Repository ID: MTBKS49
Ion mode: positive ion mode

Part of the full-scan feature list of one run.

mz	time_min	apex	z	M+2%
276.053	12.45	7.4e1	1	-
707.216	12.45	4.3e1	-	-
383.258	12.45	3.6e1	-	-
641.276	12.46	5.9e1	-	-
219.990	12.46	4.6e1	-	-
536.245	12.46	3.5e1	-	-
632.424	12.46	3.5e1	-	-
789.465	12.46	3.4e1	-	-
177.055	12.47	6.9e1	-	-
640.275	12.47	5.8e1	-	-
810.491	12.47	3.5e1	-	-
687.279	12.48	4.9e1	-	-
439.205	12.48	3.8e1	-	-
673.465	12.50	4.9e1	-	-
656.276	12.50	4.3e1	-	-
142.991	12.50	4.1e1	-	-
692.243	12.50	3.4e1	-	-
629.412	12.51	3.7e1	-	-
674.224	12.52	8.9e1	-	-
642.446	12.52	4.8e1	1	-
669.268	12.52	4.4e1	-	-
391.279	12.52	3.7e1	-	-
677.237	12.52	3.7e1	1	-
785.476	12.52	3.4e1	-	-
140.989	12.52	1.1e2	-	-
690.233	12.52	4.2e1	-	-
707.240	12.53	7.0e1	-	-
721.231	12.53	5.6e1	-	-
707.228	12.54	6.7e1	-	-
691.236	12.54	5.9e1	-	-
719.277	12.54	4.7e1	-	-
656.285	12.54	4.1e1	-	-
278.046	12.54	3.5e1	-	-
655.274	12.55	5.2e1	-	-
381.086	12.56	3.5e1	-	-
673.444	12.57	3.5e1	-	-
616.424	12.58	3.9e1	-	-
383.253	12.59	3.9e1	-	-
686.296	12.59	3.8e1	-	-
416.190	12.59	3.7e1	-	-
843.523	12.59	3.6e1	-	-
442.708	12.59	3.6e1	-	-
479.211	12.59	3.4e1	2	-
557.390	12.60	6.4e1	-	-
642.447	12.60	4.0e1	-	-
660.434	12.60	3.5e1	-	-
528.242	12.61	3.8e1	-	-
660.418	12.61	3.5e1	-	-
223.989	12.62	4.3e1	-	-
219.992	12.62	3.9e1	-	-
515.338	12.62	3.6e1	-	-
671.282	12.62	5.5e1	-	-
881.421	12.62	4.4e1	-	-
689.283	12.62	3.8e1	-	-
658.467	12.62	3.6e1	-	-
243.883	12.63	9.3e1	-	-
276.052	12.63	7.6e1	-	-
133.977	12.63	3.8e1	-	-
478.709	12.65	5.2e1	-	-
842.524	12.65	4.9e1	-	-
278.052	12.65	3.8e1	-	-
663.411	12.66	3.7e1	-	-
383.163	12.68	1.2e2	2	-
615.415	12.68	1.0e2	-	-
531.352	12.68	5.1e1	-	-
381.157	12.68	4.9e1	-	-
691.415	12.68	4.2e1	-	-
747.377	12.68	3.5e1	-	-
731.399	12.68	1.0e2	-	-
469.278	12.68	9.9e1	-	-
547.363	12.68	8.7e1	1	-
557.383	12.68	7.3e1	-	-
647.426	12.68	5.8e1	-	-
656.277	12.68	4.2e1	-	-
100.960	12.68	4.0e1	-	-
881.428	12.69	5.4e1	1	-
811.353	12.69	4.4e1	-	-
846.455	12.69	3.8e1	-	-
848.466	12.69	3.7e1	-	-
279.158	12.70	8.5e1	-	-
863.430	12.70	7.1e1	-	-
726.448	12.70	6.5e1	1	-
384.162	12.70	5.8e1	2	-
297.076	12.70	3.9e1	-	-
702.489	12.70	3.7e1	-	-
432.701	12.71	1.4e2	-	-
689.289	12.71	4.8e1	1	-
205.083	12.71	4.4e1	-	-
621.271	12.71	3.7e1	-	-
789.465	12.71	3.4e1	-	-
776.457	12.71	3.4e1	-	-
595.401	12.72	1.5e2	-	-
627.427	12.72	1.3e2	1	28
383.160	12.72	9.2e1	-	-
845.454	12.72	6.4e1	-	-
807.487	12.72	5.3e1	-	-
835.440	12.72	3.6e1	-	-
824.514	12.73	1.2e2	1	24
478.205	12.73	8.7e1	-	-
839.517	12.73	3.4e1	-	-
597.411	12.73	6.6e1	-	-
631.409	12.73	5.2e1	1	-
909.419	12.73	4.4e1	-	-
409.272	12.74	1.3e2	1	-
775.466	12.74	5.3e1	-	-
461.328	12.75	5.8e1	-	-
757.455	12.75	5.6e1	-	-
838.529	12.75	5.0e1	-	-
628.436	12.75	5.0e1	-	-
478.706	12.75	4.7e1	-	-
141.984	12.75	4.5e1	-	-
639.279	12.76	8.8e1	1	-
433.695	12.76	7.3e1	-	-
726.437	12.76	6.2e1	-	-
831.461	12.76	5.7e1	-	-
671.273	12.76	5.7e1	-	-
732.405	12.76	4.9e1	-	-
596.400	12.77	5.9e1	-	-
483.264	12.77	4.9e1	-	-
641.291	12.77	4.0e1	-	-
408.263	12.78	8.1e1	-	-
527.241	12.78	6.3e1	-	-
741.460	12.78	3.9e1	-	-
757.466	12.79	4.9e1	-	-
629.410	12.79	4.7e1	-	-
673.287	12.79	5.8e1	-	-
483.256	12.80	4.7e1	-	-
186.981	12.81	7.0e1	-	-
621.280	12.81	4.7e1	-	-
245.880	12.83	5.6e1	-	-
596.409	12.83	5.3e1	-	-
154.967	12.83	3.7e1	-	-
705.284	12.84	3.8e1	-	-
575.389	12.85	5.1e1	-	-
759.459	12.85	4.6e1	-	-
349.139	12.85	3.7e1	-	-
678.480	12.85	3.6e1	-	-
615.417	12.87	9.3e1	-	-
547.358	12.87	7.8e1	-	-
599.426	12.87	4.4e1	-	-
655.286	12.88	8.4e1	-	-
639.288	12.88	5.5e1	-	-
632.410	12.89	3.7e1	-	-
383.162	12.90	9.7e1	-	-
631.404	12.90	5.1e1	-	-
434.197	12.90	4.9e1	-	-
483.260	12.90	5.0e1	-	-
617.424	12.90	4.6e1	-	-
672.273	12.90	4.5e1	-	-
590.422	12.90	4.4e1	-	-
557.389	12.91	5.7e1	1	-
461.319	12.91	4.3e1	-	-
381.160	12.91	3.8e1	-	-
141.985	12.91	3.4e1	-	-
825.510	12.92	6.9e1	-	-
803.492	12.92	5.4e1	-	-
616.422	12.92	4.6e1	-	-
643.443	12.92	4.2e1	-	-
637.268	12.92	4.1e1	-	-
349.129	12.92	3.5e1	-	-
595.398	12.93	1.1e2	-	-
530.360	12.93	6.9e1	-	-
531.357	12.93	4.8e1	-	-
641.291	12.93	4.1e1	-	-
600.421	12.94	3.4e1	-	-
408.265	12.95	6.7e1	-	-
634.445	12.95	4.8e1	-	-
502.366	12.95	3.9e1	-	-
757.456	12.95	5.1e1	-	-
617.420	12.95	4.4e1	-	-
824.524	12.96	9.3e1	-	-
430.201	12.96	6.3e1	2	-
803.477	12.96	5.3e1	-	-
671.270	12.96	4.9e1	-	-
461.321	12.96	4.6e1	1	-
463.304	12.96	3.4e1	-	-
673.291	12.97	8.2e1	-	-
433.699	12.97	6.7e1	1	-
133.976	12.97	4.4e1	-	-
384.157	12.97	4.4e1	-	-
546.397	12.97	4.3e1	-	-
431.205	12.97	3.8e1	-	-
826.506	12.97	3.7e1	-	-
182.962	12.98	1.1e2	-	-
597.408	12.98	6.3e1	-	-
631.407	12.98	5.3e1	-	-
628.430	12.98	5.2e1	-	-
623.286	12.98	4.5e1	-	-
775.456	12.99	4.7e1	-	-
678.464	12.99	3.8e1	-	-
530.362	13.00	6.5e1	-	-
675.276	13.00	3.5e1	-	-
611.366	13.00	3.5e1	-	-
483.256	13.01	4.1e1	-	-
726.434	13.01	3.7e1	-	-
825.500	13.02	6.6e1	-	-
433.702	13.02	5.7e1	-	-
757.466	13.03	4.8e1	-	-
391.275	13.03	3.9e1	-	-
678.477	13.03	3.8e1	-	-
655.281	13.04	9.0e1	-	-
671.274	13.04	5.5e1	-	-
599.412	13.04	4.5e1	-	-
634.437	13.06	4.7e1	-	-
649.415	13.06	3.7e1	-	-
596.396	13.06	5.0e1	-	-
637.263	13.06	4.3e1	-	-
243.883	13.07	1.0e2	1	-
597.406	13.07	6.8e1	-	-
616.420	13.07	4.8e1	-	-
511.288	13.07	4.7e1	-	-
638.270	13.07	3.7e1	-	-
177.054	13.10	6.2e1	-	-
527.245	13.10	3.9e1	-	-
775.460	13.11	3.9e1	-	-
632.416	13.11	3.6e1	-	-
234.096	13.12	3.8e1	-	-
442.211	13.12	3.5e1	-	-
842.531	13.13	7.7e1	-	-
431.199	13.14	5.2e1	-	-
112.517	13.14	4.3e1	-	-
381.159	13.14	4.0e1	-	-
547.366	13.15	8.0e1	-	-
544.757	13.15	4.5e1	-	-
515.345	13.16	5.4e1	-	-
757.461	13.16	5.2e1	-	-
140.975	13.16	4.5e1	-	-
503.354	13.17	3.6e1	-	-
544.256	13.17	7.9e1	-	-
623.427	13.17	7.7e1	-	-
631.413	13.17	5.3e1	-	-
463.306	13.17	3.8e1	-	-
543.256	13.18	1.2e2	2	-
139.988	13.18	7.7e1	-	-
409.266	13.18	4.9e1	-	-
383.160	13.18	4.4e1	-	-
243.884	13.19	1.0e2	-	-
655.461	13.19	9.7e1	-	-
441.215	13.19	6.3e1	-	-
142.990	13.19	4.2e1	-	-
731.396	13.19	3.4e1	-	-
655.452	13.20	7.9e1	-	-
753.279	13.20	5.1e1	-	-
487.340	13.20	4.0e1	-	-
502.367	13.20	3.4e1	-	-
642.449	13.21	8.9e1	1	-
775.476	13.21	3.7e1	-	-
354.273	13.22	6.2e1	-	-
141.983	13.22	3.5e1	-	-
842.523	13.23	6.6e1	-	-
455.217	13.23	6.3e1	2	-
383.159	13.23	5.5e1	1	-
515.330	13.23	4.9e1	-	-
674.459	13.23	4.6e1	-	-
656.453	13.23	4.2e1	-	-
654.273	13.23	3.8e1	-	-
456.216	13.23	3.6e1	-	-
530.371	13.23	3.6e1	-	-
870.544	13.23	3.6e1	-	-
425.199	13.23	3.4e1	-	-
615.408	13.23	7.9e1	-	-
623.276	13.23	6.4e1	-	-
707.294	13.23	4.6e1	1	-
691.296	13.24	4.3e1	-	-
133.974	13.24	4.2e1	-	-
186.982	13.25	6.1e1	-	-
637.269	13.26	1.4e2	-	-
147.934	13.26	9.8e1	-	-
622.276	13.26	6.6e1	-	-
656.470	13.26	3.9e1	-	-
392.270	13.27	7.8e1	-	-
623.285	13.27	6.0e1	-	-
598.405	13.27	3.9e1	-	-
641.292	13.28	8.8e1	-	-
223.986	13.28	4.4e1	-	-
752.516	13.28	3.5e1	-	-
621.272	13.28	1.1e2	-	-
671.268	13.28	1.1e2	-	-
381.244	13.28	4.1e1	-	-
671.273	13.29	1.3e2	-	-
641.436	13.29	8.9e1	-	-
659.298	13.31	9.0e1	-	-
141.983	13.32	4.3e1	-	-
631.408	13.33	5.8e1	-	-
843.517	13.34	5.1e1	-	-
142.988	13.34	3.4e1	-	-
847.478	13.34	6.8e1	-	-
757.465	13.34	4.4e1	-	-
674.466	13.34	4.3e1	-	-
393.276	13.35	4.9e1	-	-
598.414	13.35	4.2e1	-	-
381.251	13.35	4.1e1	-	-
703.279	13.35	3.6e1	-	-
599.411	13.36	7.1e1	-	-
441.216	13.36	4.5e1	-	-
529.359	13.37	7.1e1	-	-
842.532	13.37	5.7e1	-	-
391.282	13.37	3.5e1	-	-
673.455	13.38	6.8e1	-	-
245.880	13.38	5.0e1	-	-
731.411	13.38	3.5e1	-	-
625.443	13.39	4.5e1	-	-
670.275	13.39	3.6e1	-	-
675.284	13.40	4.8e1	-	-
778.536	13.40	3.5e1	-	-
142.991	13.40	3.4e1	-	-
383.162	13.41	4.2e1	-	-
641.440	13.42	8.6e1	-	-
690.281	13.42	7.3e1	-	-
543.760	13.42	5.5e1	-	-
381.155	13.42	5.0e1	-	-
649.418	13.42	4.4e1	-	-
703.271	13.42	3.8e1	-	-
864.476	13.42	3.5e1	-	-
614.415	13.43	1.4e2	-	-
706.281	13.43	3.9e1	-	-
858.545	13.44	6.6e1	-	-
896.433	13.44	5.0e1	-	-
653.257	13.44	4.1e1	-	-
688.273	13.44	3.9e1	-	-
450.709	13.44	3.5e1	-	-
647.424	13.45	4.4e1	-	-
643.439	13.45	4.0e1	-	-
581.403	13.45	3.8e1	-	-
642.433	13.45	3.7e1	-	-
863.494	13.45	9.8e1	-	-
895.439	13.45	9.5e1	1	-
515.289	13.45	7.6e1	-	-
597.407	13.45	7.4e1	-	-
871.550	13.45	4.8e1	-	-
885.566	13.45	4.1e1	-	-
996.375	13.45	3.5e1	-	-
659.447	13.46	1.4e2	-	-
705.281	13.46	9.0e1	-	-
672.282	13.46	8.7e1	-	-
659.290	13.46	6.8e1	-	-
867.464	13.46	4.9e1	2	-
642.448	13.46	4.4e1	-	-
898.471	13.46	3.5e1	-	-
450.213	13.47	8.2e1	-	-
647.438	13.47	6.0e1	-	-
721.282	13.47	4.2e1	-	-
674.442	13.47	3.6e1	-	-
830.472	13.47	3.5e1	-	-
616.413	13.48	1.1e2	-	-
905.482	13.48	7.9e1	-	-
560.402	13.48	5.6e1	-	-
654.266	13.48	5.1e1	-	-
995.365	13.48	4.1e1	-	-
985.444	13.48	3.5e1	-	-
865.489	13.48	3.5e1	-	-
633.409	13.49	1.1e2	-	-
660.455	13.49	6.3e1	-	-
889.446	13.49	6.2e1	-	-
632.411	13.49	5.7e1	-	-
877.469	13.50	9.9e1	1	-
674.291	13.50	7.8e1	1	-
632.399	13.50	6.0e1	-	-
605.273	13.50	4.1e1	-	-
829.476	13.50	4.8e1	-	-
759.462	13.50	3.6e1	-	-
712.303	13.50	3.5e1	-	-
471.205	13.51	1.1e2	2	-
687.272	13.51	8.0e1	-	-
706.282	13.51	4.5e1	-	-
780.551	13.51	3.7e1	-	-
647.428	13.52	5.3e1	-	-
707.286	13.52	4.9e1	-	-
654.278	13.52	4.6e1	-	-
888.431	13.52	4.2e1	-	-
559.399	13.53	1.5e2	-	-
905.489	13.53	7.9e1	-	-
725.460	13.53	4.2e1	-	-
895.257	13.53	3.6e1	-	-
690.290	13.54	7.8e1	1	-
573.392	13.54	4.2e1	-	-
750.345	13.54	4.2e1	-	-
898.430	13.54	3.7e1	-	-
757.479	13.54	3.4e1	-	-
795.377	13.55	1.4e2	-	-
450.217	13.55	6.2e1	-	-
794.921	13.55	6.0e1	1	-
831.478	13.55	4.6e1	-	-
629.261	13.55	3.9e1	-	-
283.060	13.55	3.8e1	-	-
641.288	13.56	1.0e2	-	-
722.377	13.56	5.0e1	2	-
671.275	13.56	1.2e2	-	-
738.481	13.56	7.1e1	-	-
140.994	13.56	7.1e1	-	-
939.568	13.56	6.4e1	-	-
785.324	13.56	5.2e1	-	-
732.564	13.56	3.7e1	-	-
609.267	13.56	3.5e1	-	-
376.165	13.57	1.1e2	1	-
675.413	13.57	1.0e2	-	-
515.356	13.57	6.8e1	-	-
816.423	13.57	6.0e1	2	-
885.582	13.57	5.4e1	-	-
871.563	13.57	5.2e1	-	-
